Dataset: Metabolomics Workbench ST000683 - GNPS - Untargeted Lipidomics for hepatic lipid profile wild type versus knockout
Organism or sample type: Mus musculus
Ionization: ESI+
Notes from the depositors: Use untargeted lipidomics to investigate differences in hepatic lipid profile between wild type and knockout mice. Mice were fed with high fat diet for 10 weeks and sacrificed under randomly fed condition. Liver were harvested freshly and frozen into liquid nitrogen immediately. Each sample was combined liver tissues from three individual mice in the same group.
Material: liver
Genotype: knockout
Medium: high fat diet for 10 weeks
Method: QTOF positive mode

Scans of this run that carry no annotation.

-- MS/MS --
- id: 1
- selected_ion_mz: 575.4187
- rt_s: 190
m/e & INTENSITY % \\
575.4194 & 100 \\
279.1611 & 41 \\
280.1626 & 36 \\
149.0235 & 29 \\
205.0835 & 21 \\
387.3066 & 17 \\
206.0885 & 12 \\
150.0258 & 9 \\
517.3593 & 6 \\
59.0628 & 6 \\
558.4104 & 4 \\
499.3447 & 4 \\
517.3820 & 4 \\
297.1959 & 2 \\
296.1839 & 2 \\
516.3074 & 2 \\
515.3176 & 2 \\
463.9973 & 2 \\
540.0770 & 1 \\
231.0593 & 1 \\
149.0775 & 1 \\
557.3737 & 1 \\

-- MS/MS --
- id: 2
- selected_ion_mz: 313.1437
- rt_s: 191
m/e & INTENSITY % \\
149.0222 & 100 \\
313.1471 & 74 \\
91.0548 & 69 \\
205.0867 & 27 \\
170.1173 & 7 \\
239.0773 & 6 \\
296.2288 & 5 \\
245.2206 & 4 \\
281.2513 & 4 \\
296.1866 & 3 \\
296.2057 & 3 \\
212.1191 & 3 \\
65.0419 & 3 \\
271.1617 & 2 \\

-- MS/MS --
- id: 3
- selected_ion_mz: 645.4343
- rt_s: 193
m/e & INTENSITY % \\
301.1422 & 100 \\
367.2844 & 21 \\
585.3941 & 11 \\
585.3528 & 6 \\
301.0854 & 5 \\
208.1713 & 2 \\
610.4393 & 2 \\

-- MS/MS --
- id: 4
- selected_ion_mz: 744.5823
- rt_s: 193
m/e & INTENSITY % \\
744.5820 & 100 \\
727.5595 & 13 \\
684.4178 & 6 \\
684.5013 & 2 \\
666.4016 & 2 \\
133.0841 & 2 \\
184.0746 & 1 \\
685.3956 & 1 \\
561.3929 & 1 \\
357.3341 & 1 \\
543.3932 & 1 \\
438.2003 & 1 \\
683.4811 & 1 \\
631.1744 & 1 \\
603.5341 & 1 \\
177.1162 & 1 \\
309.1985 & 1 \\
367.2861 & 1 \\
313.2984 & 1 \\
684.3355 & 1 \\
683.5198 & 1 \\
503.2962 & 1 \\

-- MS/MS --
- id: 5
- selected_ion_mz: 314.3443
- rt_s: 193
m/e & INTENSITY % \\
314.3427 & 100 \\
296.3324 & 66 \\
91.0531 & 12 \\
149.0221 & 12 \\
279.2308 & 9 \\
150.0255 & 9 \\
297.2376 & 8 \\
297.2798 & 6 \\
92.0585 & 5 \\
297.2491 & 5 \\
243.2114 & 4 \\
219.2031 & 4 \\
205.0827 & 3 \\
206.0850 & 3 \\
109.0672 & 2 \\
240.0693 & 2 \\
279.2541 & 2 \\
213.0377 & 2 \\
59.0630 & 2 \\
69.0733 & 2 \\
95.0868 & 2 \\
273.0870 & 2 \\

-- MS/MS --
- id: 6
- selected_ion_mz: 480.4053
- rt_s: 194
m/e & INTENSITY % \\
480.4074 & 100 \\
338.2051 & 20 \\
379.2314 & 11 \\
439.3247 & 10 \\
463.3763 & 8 \\
439.3034 & 7 \\
167.9948 & 6 \\
421.3356 & 5 \\
445.3551 & 5 \\
355.0745 & 5 \\
445.1114 & 4 \\
463.4082 & 4 \\
462.2515 & 4 \\
420.2151 & 4 \\
339.2914 & 4 \\
429.0905 & 3 \\
420.1933 & 3 \\
283.0297 & 3 \\
439.2438 & 3 \\
420.2617 & 3 \\
174.1199 & 2 \\
398.2156 & 2 \\

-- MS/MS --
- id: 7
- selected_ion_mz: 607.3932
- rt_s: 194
m/e & INTENSITY % \\
323.2263 & 100 \\
301.1403 & 68 \\
607.3895 & 51 \\
329.2449 & 42 \\
431.3932 & 14 \\
165.0911 & 9 \\
341.2392 & 4 \\
547.2412 & 3 \\

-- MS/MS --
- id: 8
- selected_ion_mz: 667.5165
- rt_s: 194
m/e & INTENSITY % \\
667.5219 & 100 \\
323.2264 & 18 \\
309.2119 & 17 \\
607.4978 & 16 \\
383.2457 & 4 \\
301.1405 & 1 \\
631.3065 & 1 \\

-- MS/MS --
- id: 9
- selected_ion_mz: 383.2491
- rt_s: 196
m/e & INTENSITY % \\
323.2272 & 100 \\
383.2520 & 25 \\
301.1430 & 24 \\
324.2283 & 4 \\

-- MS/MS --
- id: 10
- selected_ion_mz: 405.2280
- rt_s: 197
m/e & INTENSITY % \\
405.2325 & 100 \\
323.2284 & 51 \\
364.2476 & 11 \\
322.2031 & 9 \\
127.0966 & 5 \\
303.2191 & 4 \\
388.2047 & 3 \\
345.2158 & 2 \\
388.3118 & 2 \\
387.3306 & 2 \\
322.2398 & 2 \\
84.0867 & 1 \\
59.0611 & 1 \\
179.0828 & 1 \\
59.0713 & 1 \\

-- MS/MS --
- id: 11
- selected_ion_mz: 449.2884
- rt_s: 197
m/e & INTENSITY % \\
59.0629 & 100 \\
389.2559 & 33 \\
367.2817 & 30 \\
449.2892 & 16 \\
315.2467 & 4 \\
104.9926 & 3 \\
407.2709 & 3 \\
393.0823 & 3 \\
432.3346 & 3 \\
414.3229 & 3 \\
243.0197 & 2 \\
372.0934 & 2 \\
348.2729 & 2 \\

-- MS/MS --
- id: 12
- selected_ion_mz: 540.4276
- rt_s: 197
m/e & INTENSITY % \\
540.4297 & 100 \\
523.4050 & 70 \\
253.1095 & 40 \\
191.1041 & 20 \\
165.0903 & 17 \\
235.0945 & 13 \\
400.9943 & 9 \\
189.0928 & 8 \\
415.0452 & 8 \\
505.0822 & 8 \\
210.1511 & 7 \\
163.1130 & 6 \\
481.2238 & 6 \\
193.0815 & 6 \\
267.0045 & 6 \\
59.0647 & 6 \\
523.0974 & 5 \\
505.0920 & 5 \\
209.1215 & 5 \\
271.1181 & 5 \\
522.4092 & 5 \\
505.4071 & 4 \\

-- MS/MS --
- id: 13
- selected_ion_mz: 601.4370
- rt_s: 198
m/e & INTENSITY % \\
601.4363 & 100 \\
413.3213 & 17 \\
481.2215 & 11 \\
543.3876 & 9 \\
525.3788 & 8 \\
59.0637 & 5 \\
336.2923 & 2 \\
541.2553 & 1 \\
541.2238 & 1 \\
481.2603 & 1 \\
592.9533 & 1 \\
439.2216 & 1 \\
542.3159 & 1 \\
537.4226 & 1 \\
499.2130 & 1 \\
323.2100 & 1 \\

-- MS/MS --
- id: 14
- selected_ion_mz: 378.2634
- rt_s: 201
m/e & INTENSITY % \\
100.1130 & 100 \\
361.3320 & 65 \\
256.9720 & 29 \\
361.2198 & 25 \\
83.0884 & 14 \\
257.9764 & 12 \\
295.1824 & 11 \\
277.1652 & 11 \\
165.1129 & 11 \\
343.2432 & 9 \\
179.1240 & 9 \\
133.0882 & 8 \\
129.0807 & 8 \\
98.9751 & 7 \\
55.0609 & 6 \\
151.0953 & 6 \\
218.0544 & 5 \\
89.0605 & 5 \\
170.0974 & 4 \\
336.2374 & 3 \\
295.1642 & 3 \\
214.9590 & 2 \\

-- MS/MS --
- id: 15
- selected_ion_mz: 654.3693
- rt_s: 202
m/e & INTENSITY % \\
637.3318 & 100 \\
581.2747 & 11 \\
353.1881 & 4 \\
525.2124 & 3 \\

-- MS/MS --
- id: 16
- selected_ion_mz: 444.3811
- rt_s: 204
m/e & INTENSITY % \\
444.3863 & 100 \\
324.2292 & 25 \\
427.3818 & 24 \\
323.2132 & 17 \\
384.2443 & 12 \\
185.1153 & 12 \\
59.0616 & 10 \\
315.1903 & 6 \\
310.2161 & 5 \\
247.2020 & 5 \\
175.1186 & 4 \\
187.0740 & 3 \\
137.0597 & 3 \\
135.1136 & 3 \\
265.2506 & 3 \\
175.1033 & 2 \\
59.0738 & 2 \\
409.2363 & 2 \\
132.1393 & 1 \\

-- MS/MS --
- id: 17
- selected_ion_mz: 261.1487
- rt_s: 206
m/e & INTENSITY % \\
98.9749 & 100 \\
140.0030 & 42 \\
141.0111 & 34 \\
201.0670 & 33 \\
99.9796 & 32 \\
160.0390 & 29 \\
159.0354 & 21 \\
54.9862 & 16 \\
243.0246 & 15 \\
158.9942 & 9 \\
67.0590 & 8 \\
160.0023 & 6 \\
88.1149 & 5 \\
226.1787 & 4 \\
158.0170 & 3 \\

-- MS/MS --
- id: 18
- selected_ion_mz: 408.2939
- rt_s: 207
m/e & INTENSITY % \\
149.0231 & 100 \\
391.2834 & 64 \\
167.0341 & 17 \\
279.1609 & 12 \\
408.2963 & 9 \\
261.1491 & 4 \\
113.1315 & 3 \\
71.0873 & 3 \\

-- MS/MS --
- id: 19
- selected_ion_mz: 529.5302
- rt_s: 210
m/e & INTENSITY % \\
256.2633 & 100 \\
529.5320 & 63 \\

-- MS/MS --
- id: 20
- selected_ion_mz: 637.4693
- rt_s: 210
m/e & INTENSITY % \\
637.4668 & 100 \\
628.9553 & 15 \\
629.4567 & 6 \\
133.0857 & 5 \\
177.1127 & 3 \\
89.0612 & 3 \\
341.3415 & 2 \\
502.8117 & 2 \\
526.0124 & 1 \\
581.2764 & 1 \\
221.1397 & 1 \\
309.1960 & 1 \\
385.3695 & 1 \\
581.2299 & 1 \\
581.2521 & 1 \\
265.1706 & 1 \\
591.3507 & 1 \\
620.4480 & 1 \\
377.8094 & 1 \\
602.0598 & 1 \\
449.1355 & 1 \\
606.9518 & 1 \\

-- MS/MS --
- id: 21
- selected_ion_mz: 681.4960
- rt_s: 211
m/e & INTENSITY % \\
681.4953 & 100 \\
664.4586 & 33 \\
552.3395 & 8 \\
672.9789 & 8 \\
608.4045 & 7 \\
291.1890 & 3 \\
413.2645 & 3 \\
608.3691 & 2 \\
621.2692 & 2 \\
133.0834 & 2 \\
552.3150 & 2 \\
621.2378 & 2 \\
621.3553 & 2 \\
496.2579 & 2 \\
177.1159 & 2 \\
663.4619 & 1 \\
59.0654 & 1 \\
607.3727 & 1 \\
621.9149 & 1 \\
583.2918 & 1 \\
577.1756 & 1 \\
577.5283 & 1 \\

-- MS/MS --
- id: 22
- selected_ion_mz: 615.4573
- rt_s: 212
m/e & INTENSITY % \\
615.4529 & 100 \\
606.9409 & 17 \\
607.4470 & 6 \\
133.0855 & 5 \\
177.1126 & 4 \\
89.0598 & 3 \\
221.1402 & 2 \\
341.3407 & 2 \\
613.4948 & 1 \\
480.8030 & 1 \\
557.1587 & 1 \\
385.3720 & 1 \\
472.2881 & 1 \\
481.3111 & 1 \\
265.1644 & 1 \\
598.4322 & 1 \\
309.1918 & 1 \\
297.3167 & 1 \\
555.3357 & 1 \\
353.2182 & 1 \\
199.1248 & 1 \\
355.7926 & 1 \\

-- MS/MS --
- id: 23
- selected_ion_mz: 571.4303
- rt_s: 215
m/e & INTENSITY % \\
571.4277 & 100 \\
562.9149 & 25 \\
563.4156 & 9 \\
413.2646 & 8 \\
133.0849 & 7 \\
177.1110 & 5 \\
89.0604 & 5 \\
221.1373 & 3 \\
428.2581 & 3 \\
341.3436 & 2 \\
554.4017 & 2 \\
436.7809 & 2 \\
355.7911 & 1 \\
243.1516 & 1 \\
293.2096 & 1 \\
547.3351 & 1 \\
265.1632 & 1 \\
397.2491 & 1 \\
441.3391 & 1 \\
377.8051 & 1 \\
564.3677 & 1 \\
503.3089 & 1 \\

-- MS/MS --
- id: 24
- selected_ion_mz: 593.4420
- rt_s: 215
m/e & INTENSITY % \\
593.4389 & 100 \\
584.9274 & 20 \\
585.4289 & 10 \\
133.0847 & 6 \\
89.0603 & 4 \\
177.1113 & 4 \\
221.1353 & 2 \\
341.3385 & 2 \\
591.5580 & 2 \\
458.7911 & 2 \\
591.3615 & 1 \\
576.4185 & 1 \\
265.1640 & 1 \\
353.2172 & 1 \\
243.1499 & 1 \\
576.3523 & 1 \\
385.3691 & 1 \\
459.2966 & 1 \\
547.3435 & 1 \\
155.0973 & 1 \\
309.1926 & 1 \\
450.2686 & 1 \\

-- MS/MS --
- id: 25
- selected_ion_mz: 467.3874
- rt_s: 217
m/e & INTENSITY % \\
467.3849 & 100 \\
432.0911 & 25 \\
59.0633 & 17 \\
450.0962 & 6 \\
344.0141 & 6 \\
391.2941 & 4 \\
408.2847 & 4 \\
449.3975 & 3 \\
349.2394 & 3 \\
407.0379 & 3 \\
450.3456 & 3 \\
385.3096 & 2 \\
227.1893 & 2 \\
348.1780 & 2 \\
449.3631 & 2 \\
409.2055 & 2 \\
409.2657 & 2 \\
366.1670 & 1 \\
430.7043 & 1 \\
366.2196 & 1 \\
222.9090 & 1 \\
301.1521 & 1 \\

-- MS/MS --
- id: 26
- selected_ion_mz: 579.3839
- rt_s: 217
m/e & INTENSITY % \\
301.1414 & 100 \\
579.3831 & 46 \\

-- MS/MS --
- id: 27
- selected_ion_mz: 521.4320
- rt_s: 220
m/e & INTENSITY % \\
521.4305 & 100 \\
59.0636 & 17 \\
327.2194 & 5 \\
445.3671 & 4 \\
461.3201 & 4 \\
427.3684 & 3 \\
427.3450 & 3 \\
130.1019 & 3 \\
463.3810 & 2 \\
381.2985 & 2 \\
504.3030 & 2 \\
503.4286 & 2 \\
461.2925 & 2 \\
131.1625 & 2 \\
503.3367 & 1 \\
486.2801 & 1 \\
130.1590 & 1 \\
461.2704 & 1 \\
403.3493 & 1 \\
387.2539 & 1 \\
333.2095 & 1 \\
301.1311 & 1 \\

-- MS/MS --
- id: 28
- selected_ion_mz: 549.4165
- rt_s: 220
m/e & INTENSITY % \\
549.4147 & 100 \\
540.9042 & 30 \\
489.2552 & 12 \\
541.4017 & 7 \\
133.0868 & 6 \\
177.1113 & 5 \\
89.0610 & 4 \\
317.1062 & 4 \\
414.7632 & 3 \\
221.1402 & 3 \\
406.2468 & 3 \\
341.3420 & 2 \\
265.1671 & 2 \\
547.6677 & 2 \\
204.9777 & 2 \\
309.1906 & 2 \\
532.2802 & 1 \\
490.2490 & 1 \\
385.3640 & 1 \\
199.1257 & 1 \\
377.1225 & 1 \\
447.4083 & 1 \\

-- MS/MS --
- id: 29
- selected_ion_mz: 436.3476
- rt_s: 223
m/e & INTENSITY % \\
436.3451 & 100 \\
419.3738 & 39 \\
377.1281 & 24 \\
391.2884 & 21 \\
149.0244 & 12 \\
261.0420 & 6 \\
353.2213 & 6 \\
419.3290 & 5 \\
419.2151 & 4 \\
195.1240 & 4 \\
217.0558 & 4 \\
395.2939 & 4 \\
401.3235 & 3 \\
376.1378 & 3 \\
167.0289 & 2 \\
71.0877 & 2 \\
133.0847 & 2 \\
262.0434 & 2 \\
400.1563 & 2 \\
383.3388 & 2 \\
275.1686 & 2 \\
127.0822 & 2 \\

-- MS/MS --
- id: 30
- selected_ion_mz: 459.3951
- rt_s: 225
m/e & INTENSITY % \\
59.0636 & 100 \\
301.1430 & 100 \\
442.3300 & 89 \\
401.3465 & 52 \\
383.3266 & 46 \\
88.1124 & 38 \\
89.1150 & 34 \\
410.3438 & 24 \\
316.1829 & 21 \\
175.1109 & 19 \\
403.2258 & 18 \\
325.2207 & 16 \\
69.0409 & 15 \\
149.0241 & 14 \\
441.3133 & 12 \\
401.3257 & 12 \\
175.0204 & 12 \\
301.1700 & 10 \\
293.2427 & 10 \\
347.1599 & 8 \\
424.3783 & 6 \\
339.2249 & 5 \\

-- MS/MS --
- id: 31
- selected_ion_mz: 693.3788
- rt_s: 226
m/e & INTENSITY % \\
693.3850 & 100 \\
414.2689 & 21 \\
415.2750 & 17 \\
413.2635 & 11 \\
578.5179 & 8 \\
302.1459 & 8 \\
301.1418 & 6 \\
633.1799 & 4 \\
59.0631 & 3 \\
633.1520 & 2 \\
303.1607 & 1 \\
635.3228 & 1 \\
633.3041 & 1 \\
658.4853 & 1 \\
303.1447 & 1 \\
676.5112 & 1 \\
657.6216 & 1 \\
574.1718 & 1 \\
691.1804 & 1 \\
676.3295 & 1 \\
676.4249 & 1 \\

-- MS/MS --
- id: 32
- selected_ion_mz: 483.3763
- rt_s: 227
m/e & INTENSITY % \\
483.3756 & 100 \\
474.8589 & 51 \\
133.0862 & 14 \\
466.3591 & 11 \\
340.2127 & 9 \\
459.2761 & 9 \\
475.3626 & 6 \\
348.7419 & 6 \\
423.3219 & 5 \\
89.0594 & 5 \\
221.1420 & 5 \\
195.1204 & 4 \\
177.1172 & 4 \\
59.0629 & 4 \\
466.3936 & 3 \\
342.2999 & 3 \\
85.0274 & 3 \\
155.0998 & 3 \\
341.3565 & 3 \\
124.0859 & 2 \\
85.1027 & 2 \\
349.2417 & 2 \\

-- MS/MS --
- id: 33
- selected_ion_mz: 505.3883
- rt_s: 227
m/e & INTENSITY % \\
505.3912 & 100 \\
496.8769 & 58 \\
497.3740 & 13 \\
133.0868 & 11 \\
362.2287 & 9 \\
177.1106 & 7 \\
447.3805 & 7 \\
89.0609 & 7 \\
503.3142 & 7 \\
221.1366 & 5 \\
488.3635 & 5 \\
470.3839 & 4 \\
341.3439 & 4 \\
149.0263 & 4 \\
199.1270 & 4 \\
459.2924 & 3 \\
309.1917 & 3 \\
155.0970 & 3 \\
392.3011 & 3 \\
470.3625 & 2 \\
447.4123 & 2 \\
57.0718 & 2 \\

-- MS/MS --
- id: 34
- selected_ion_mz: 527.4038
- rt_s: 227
m/e & INTENSITY % \\
527.4031 & 100 \\
518.8904 & 17 \\
177.1081 & 4 \\
133.0832 & 3 \\
384.2402 & 3 \\
73.0697 & 3 \\
155.0996 & 3 \\
510.3708 & 3 \\
243.1507 & 2 \\
518.8657 & 2 \\
518.9407 & 2 \\
519.3812 & 2 \\
510.4011 & 2 \\
464.3318 & 1 \\
333.7781 & 1 \\

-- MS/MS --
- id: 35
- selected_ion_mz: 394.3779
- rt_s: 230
m/e & INTENSITY % \\
151.0290 & 100 \\
394.3778 & 100 \\
150.0273 & 89 \\
149.0217 & 74 \\
59.0620 & 71 \\
377.3250 & 36 \\
152.0330 & 35 \\
169.0381 & 17 \\
195.1198 & 15 \\
116.1452 & 13 \\
282.1684 & 13 \\
71.0895 & 10 \\
167.0327 & 9 \\
114.1406 & 6 \\
377.2731 & 6 \\
281.1660 & 6 \\
168.0410 & 6 \\
227.2050 & 5 \\
219.0779 & 5 \\
170.0471 & 4 \\
311.1791 & 4 \\
311.2191 & 4 \\

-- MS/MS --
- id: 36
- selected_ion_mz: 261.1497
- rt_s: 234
m/e & INTENSITY % \\
98.9750 & 100 \\
99.9790 & 29 \\
141.0036 & 27 \\
140.0021 & 26 \\
160.0361 & 23 \\
201.0742 & 12 \\
159.0355 & 7 \\
200.9772 & 7 \\
201.0246 & 7 \\
201.0573 & 7 \\
159.0496 & 6 \\
158.9970 & 6 \\
244.1976 & 5 \\
243.1004 & 5 \\
159.9948 & 4 \\
147.0702 & 4 \\
244.1524 & 3 \\
178.0977 & 2 \\

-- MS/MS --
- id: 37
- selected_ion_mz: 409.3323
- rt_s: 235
m/e & INTENSITY % \\
149.0227 & 100 \\
392.2892 & 89 \\
150.0261 & 51 \\
409.3299 & 39 \\
153.0905 & 17 \\
167.0334 & 14 \\
280.1645 & 14 \\
168.0371 & 7 \\
279.1593 & 5 \\
71.0874 & 5 \\
391.2854 & 4 \\
113.1332 & 4 \\
261.1434 & 3 \\
57.0717 & 2 \\
135.0809 & 2 \\

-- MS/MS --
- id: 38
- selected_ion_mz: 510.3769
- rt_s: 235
m/e & INTENSITY % \\
433.3273 & 100 \\
510.3704 & 94 \\
417.3360 & 28 \\
153.0544 & 20 \\
459.3479 & 14 \\
184.0676 & 10 \\
88.1153 & 10 \\
493.3817 & 10 \\
493.3528 & 8 \\
492.3464 & 7 \\
95.0838 & 5 \\
369.3680 & 5 \\
281.2822 & 5 \\
369.3334 & 5 \\
137.0622 & 4 \\
475.3442 & 4 \\
203.1067 & 3 \\
317.3003 & 3 \\
102.1283 & 3 \\
219.0960 & 2 \\
459.3092 & 2 \\
459.3679 & 2 \\

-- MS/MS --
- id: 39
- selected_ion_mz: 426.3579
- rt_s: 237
m/e & INTENSITY % \\
153.0912 & 100 \\
409.3333 & 94 \\
135.0802 & 18 \\
125.0964 & 11 \\
93.0709 & 8 \\
239.2404 & 7 \\
83.0498 & 7 \\
391.3203 & 6 \\
109.0648 & 5 \\
391.3560 & 5 \\
111.0808 & 4 \\
71.0508 & 4 \\
95.0479 & 3 \\
107.0846 & 3 \\
367.3090 & 3 \\

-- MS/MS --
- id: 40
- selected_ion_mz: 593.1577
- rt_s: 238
m/e & INTENSITY % \\
355.0691 & 100 \\
593.1624 & 40 \\
584.9139 & 30 \\
533.2181 & 29 \\
552.2837 & 26 \\
413.2830 & 16 \\
267.0004 & 15 \\
184.0780 & 15 \\
532.9655 & 15 \\
533.0381 & 15 \\
489.2762 & 14 \\
576.1847 & 11 \\
552.3218 & 11 \\
429.2250 & 10 \\
415.0308 & 10 \\
221.1394 & 9 \\
371.0853 & 9 \\
59.0651 & 9 \\
575.4988 & 8 \\
531.0969 & 7 \\
505.0739 & 7 \\
414.2505 & 6 \\

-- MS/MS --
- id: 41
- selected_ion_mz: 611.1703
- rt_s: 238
m/e & INTENSITY % \\
355.0616 & 100 \\
371.0974 & 94 \\
356.0691 & 90 \\
611.1730 & 68 \\
594.4730 & 28 \\
551.2758 & 27 \\
371.1190 & 25 \\
267.0083 & 21 \\
223.0667 & 19 \\
446.9743 & 19 \\
341.0280 & 17 \\
594.4319 & 17 \\
546.0870 & 16 \\
472.8619 & 15 \\
429.0963 & 14 \\
301.1373 & 13 \\
265.1237 & 11 \\
517.2507 & 10 \\
221.0796 & 10 \\
219.0695 & 10 \\
493.0892 & 10 \\
59.0649 & 8 \\

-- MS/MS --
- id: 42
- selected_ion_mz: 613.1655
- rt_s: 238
m/e & INTENSITY % \\
335.1260 & 100 \\
301.1437 & 27 \\
613.1643 & 26 \\
458.0207 & 15 \\
355.0883 & 14 \\
302.1432 & 9 \\
488.0382 & 8 \\
509.3811 & 7 \\
355.0511 & 5 \\
334.0708 & 5 \\
175.1157 & 5 \\
534.9468 & 5 \\
488.0609 & 5 \\
415.0768 & 4 \\
231.0411 & 4 \\
281.0452 & 4 \\
578.5298 & 4 \\
484.1254 & 3 \\
595.1452 & 3 \\
373.0932 & 3 \\
59.0600 & 3 \\
363.1820 & 3 \\

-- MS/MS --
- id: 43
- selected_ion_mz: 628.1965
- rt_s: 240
m/e & INTENSITY % \\
371.1012 & 100 \\
355.0705 & 90 \\
628.1946 & 77 \\
445.1206 & 29 \\
223.0639 & 24 \\
281.0505 & 20 \\
267.0003 & 19 \\
341.0173 & 17 \\
429.0898 & 15 \\
593.1590 & 8 \\
297.0816 & 8 \\
207.0313 & 6 \\
611.1656 & 5 \\
241.0746 & 3 \\
389.1112 & 3 \\
611.2954 & 3 \\

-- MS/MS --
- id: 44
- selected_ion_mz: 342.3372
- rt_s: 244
m/e & INTENSITY % \\
301.1393 & 100 \\
325.3099 & 39 \\
342.3361 & 21 \\
307.2963 & 4 \\
213.1842 & 4 \\
289.2875 & 4 \\
153.1250 & 3 \\
241.2137 & 3 \\
121.0998 & 3 \\
269.2333 & 2 \\
253.2164 & 2 \\
255.2294 & 2 \\
139.1115 & 2 \\
195.1726 & 2 \\
163.1477 & 2 \\
191.1722 & 2 \\
302.1508 & 2 \\
199.1670 & 2 \\
57.0730 & 2 \\
83.0858 & 2 \\

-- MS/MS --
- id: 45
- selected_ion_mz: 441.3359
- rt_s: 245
m/e & INTENSITY % \\
441.3419 & 100 \\
321.2088 & 10 \\
406.3763 & 10 \\
381.1382 & 8 \\
364.3334 & 8 \\
423.3596 & 7 \\
296.3031 & 6 \\
423.3713 & 6 \\
367.3778 & 5 \\
88.1225 & 5 \\
424.3512 & 4 \\
424.4022 & 4 \\
380.9619 & 4 \\
59.0667 & 3 \\
423.3277 & 1 \\
383.3071 & 1 \\

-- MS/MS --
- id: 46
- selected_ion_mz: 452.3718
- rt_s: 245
m/e & INTENSITY % \\
435.3536 & 100 \\
153.0931 & 34 \\
59.0644 & 15 \\
174.1478 & 12 \\
83.0490 & 11 \\
135.0781 & 11 \\
434.4023 & 10 \\
125.0993 & 10 \\
239.1440 & 8 \\
390.0353 & 7 \\
156.1394 & 7 \\
265.2488 & 6 \\
434.4258 & 5 \\
71.0506 & 4 \\
107.0897 & 4 \\
239.1621 & 4 \\
174.1402 & 3 \\
133.0844 & 3 \\
434.3361 & 3 \\
89.0564 & 2 \\
317.2044 & 2 \\
262.2467 & 2 \\

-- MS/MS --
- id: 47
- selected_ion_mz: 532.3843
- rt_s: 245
m/e & INTENSITY % \\
532.3847 & 100 \\
497.3978 & 84 \\
259.1529 & 71 \\
497.3745 & 59 \\
313.2655 & 49 \\
515.3913 & 48 \\
313.2807 & 28 \\
59.0630 & 17 \\
370.3197 & 16 \\
515.3562 & 14 \\
129.0513 & 11 \\
325.3179 & 11 \\
307.2959 & 11 \\
81.0723 & 7 \\
134.0721 & 7 \\
301.1355 & 7 \\
119.0885 & 7 \\
227.1355 & 6 \\
213.1072 & 6 \\
125.0962 & 5 \\
109.1052 & 4 \\
227.1982 & 3 \\

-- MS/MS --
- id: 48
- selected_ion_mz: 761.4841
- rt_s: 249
m/e & INTENSITY % \\
761.4862 & 100 \\
219.1736 & 61 \\
744.4603 & 9 \\
184.0723 & 3 \\
688.3987 & 3 \\
179.1059 & 3 \\
632.3350 & 2 \\

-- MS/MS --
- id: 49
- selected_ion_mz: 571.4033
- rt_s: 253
m/e & INTENSITY % \\
571.3975 & 100 \\
441.3533 & 25 \\
553.3995 & 11 \\
413.2643 & 8 \\
364.3195 & 4 \\
383.3313 & 2 \\
301.1432 & 1 \\
149.0721 & 1 \\
467.2603 & 1 \\
467.2259 & 1 \\
347.2920 & 1 \\
536.4869 & 1 \\
322.3114 & 1 \\
261.1255 & 1 \\

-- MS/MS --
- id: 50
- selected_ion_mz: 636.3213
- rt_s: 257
m/e & INTENSITY % \\
619.2946 & 100 \\
636.3234 & 14 \\
589.2827 & 11 \\
563.2235 & 3 \\

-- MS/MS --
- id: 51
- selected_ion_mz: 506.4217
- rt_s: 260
m/e & INTENSITY % \\
506.4190 & 100 \\
88.1133 & 31 \\
488.4229 & 23 \\
489.3177 & 15 \\
433.2468 & 9 \\
445.3785 & 8 \\
433.2763 & 7 \\
489.2112 & 7 \\
489.2313 & 6 \\
377.1821 & 6 \\
102.1308 & 5 \\
427.3494 & 5 \\
471.2207 & 5 \\
447.3644 & 5 \\
427.3737 & 4 \\
116.1476 & 4 \\
489.3552 & 4 \\
447.3405 & 4 \\
446.2725 & 4 \\
386.0157 & 3 \\
165.0879 & 3 \\
265.0569 & 3 \\

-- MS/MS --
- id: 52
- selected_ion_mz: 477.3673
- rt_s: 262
m/e & INTENSITY % \\
477.3677 & 100 \\
59.0631 & 25 \\
435.1701 & 13 \\
460.2853 & 9 \\
460.3309 & 8 \\
391.2971 & 5 \\
459.3859 & 5 \\
334.2185 & 4 \\
86.0708 & 4 \\
389.3525 & 4 \\
149.0232 & 3 \\
86.0950 & 3 \\
395.3198 & 2 \\
228.9947 & 2 \\
84.0852 & 2 \\
281.0558 & 2 \\
459.2725 & 2 \\
436.3009 & 1 \\
417.0142 & 1 \\
371.1097 & 1 \\
88.1142 & 1 \\
417.3288 & 1 \\

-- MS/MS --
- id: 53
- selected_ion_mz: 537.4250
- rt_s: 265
m/e & INTENSITY % \\
537.4271 & 100 \\
59.0624 & 19 \\
281.0474 & 12 \\
521.1221 & 11 \\
223.0614 & 9 \\
207.0284 & 3 \\
297.0816 & 2 \\
521.1471 & 2 \\
479.3820 & 2 \\
474.4288 & 2 \\
299.0701 & 1 \\
71.0698 & 1 \\
167.9997 & 1 \\
479.2398 & 1 \\

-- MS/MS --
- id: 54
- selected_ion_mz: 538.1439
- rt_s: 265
m/e & INTENSITY % \\
281.0482 & 100 \\
223.0627 & 97 \\
538.1498 & 51 \\
207.0303 & 35 \\
521.1195 & 32 \\
297.0833 & 17 \\
299.0622 & 16 \\
503.1124 & 11 \\
225.0406 & 9 \\
59.0627 & 7 \\
503.0853 & 7 \\
142.0211 & 6 \\
480.2631 & 5 \\
283.0314 & 4 \\
415.0274 & 4 \\
190.9982 & 4 \\
280.1628 & 3 \\
147.0677 & 3 \\
415.0443 & 3 \\
397.3604 & 3 \\
521.5066 & 3 \\
520.4854 & 3 \\

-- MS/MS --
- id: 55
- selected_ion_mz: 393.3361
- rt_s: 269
m/e & INTENSITY % \\
150.0255 & 100 \\
149.0233 & 97 \\
151.0282 & 54 \\
137.0961 & 25 \\
281.1658 & 11 \\
168.0374 & 11 \\
169.0378 & 9 \\
167.0341 & 9 \\
280.1613 & 8 \\
93.0704 & 6 \\
71.0870 & 4 \\
109.1019 & 3 \\
113.1334 & 3 \\
263.1524 & 3 \\
57.0732 & 3 \\
95.0860 & 3 \\
121.0286 & 2 \\
262.1569 & 2 \\
72.0922 & 2 \\
122.0344 & 2 \\

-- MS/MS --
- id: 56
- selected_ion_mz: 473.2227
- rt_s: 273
m/e & INTENSITY % \\
417.1588 & 100 \\
473.2221 & 47 \\
361.0958 & 13 \\
147.0201 & 12 \\
305.0325 & 6 \\
165.0302 & 5 \\
229.0012 & 5 \\
147.1160 & 4 \\
210.9914 & 3 \\

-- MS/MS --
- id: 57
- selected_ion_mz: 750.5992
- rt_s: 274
m/e & INTENSITY % \\
413.2635 & 100 \\
184.0713 & 3 \\
360.3247 & 3 \\

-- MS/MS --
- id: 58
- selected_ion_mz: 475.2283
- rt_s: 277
m/e & INTENSITY % \\
419.1619 & 100 \\
475.2260 & 70 \\
418.1621 & 28 \\
417.1551 & 7 \\
147.0211 & 5 \\
362.0995 & 5 \\
363.0945 & 4 \\
361.0984 & 4 \\
165.0289 & 3 \\
148.0231 & 3 \\
335.1821 & 3 \\
149.0225 & 3 \\
117.0111 & 3 \\
363.1104 & 3 \\
417.1770 & 2 \\
271.2084 & 2 \\
307.0366 & 2 \\
305.0324 & 2 \\

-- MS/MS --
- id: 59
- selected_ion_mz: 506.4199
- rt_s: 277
m/e & INTENSITY % \\
506.4194 & 100 \\
489.2178 & 49 \\
88.1135 & 48 \\
377.0934 & 38 \\
433.1554 & 25 \\
489.3142 & 22 \\
433.2487 & 15 \\
321.0229 & 13 \\
377.1968 & 6 \\
321.1259 & 4 \\
321.0387 & 4 \\
147.0220 & 4 \\
175.0118 & 4 \\
116.1454 & 3 \\
488.4123 & 3 \\
377.1832 & 3 \\
489.3545 & 2 \\
488.3902 & 2 \\
227.2024 & 2 \\
489.1831 & 2 \\
433.1792 & 1 \\
433.1925 & 1 \\

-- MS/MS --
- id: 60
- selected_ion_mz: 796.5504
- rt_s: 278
m/e & INTENSITY % \\
796.5435 & 100 \\
175.1185 & 29 \\
184.0719 & 8 \\
176.1207 & 7 \\
778.5368 & 5 \\
655.4907 & 3 \\
338.2805 & 2 \\
613.4780 & 2 \\
778.4965 & 2 \\
337.2738 & 2 \\
313.2649 & 1 \\
361.2765 & 1 \\
637.4815 & 1 \\
621.4968 & 1 \\
737.4724 & 1 \\
158.0951 & 1 \\
621.3097 & 1 \\
737.4468 & 1 \\
496.3388 & 1 \\

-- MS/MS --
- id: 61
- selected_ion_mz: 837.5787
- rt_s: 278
m/e & INTENSITY % \\
337.2738 & 100 \\
338.2775 & 84 \\
386.2777 & 82 \\
820.5204 & 76 \\
385.2738 & 73 \\
802.5098 & 23 \\
362.2771 & 14 \\
361.2745 & 14 \\
648.5073 & 7 \\
784.4978 & 3 \\

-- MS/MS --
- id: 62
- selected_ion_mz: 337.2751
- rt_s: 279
m/e & INTENSITY % \\
337.2768 & 100 \\
59.0624 & 63 \\
295.1469 & 5 \\
81.0701 & 3 \\
254.1501 & 3 \\
95.0856 & 3 \\
279.0929 & 2 \\
253.1797 & 2 \\
149.1317 & 2 \\
69.0726 & 1 \\
254.1924 & 1 \\
245.2291 & 1 \\

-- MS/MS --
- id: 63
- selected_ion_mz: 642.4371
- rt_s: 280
m/e & INTENSITY % \\
625.3198 & 100 \\
569.2560 & 14 \\
625.3942 & 13 \\
512.1996 & 6 \\
513.2057 & 5 \\
505.3514 & 5 \\
568.2574 & 5 \\
511.1843 & 4 \\
624.3220 & 3 \\
487.3411 & 3 \\
456.1258 & 3 \\
513.1826 & 2 \\
512.1799 & 2 \\
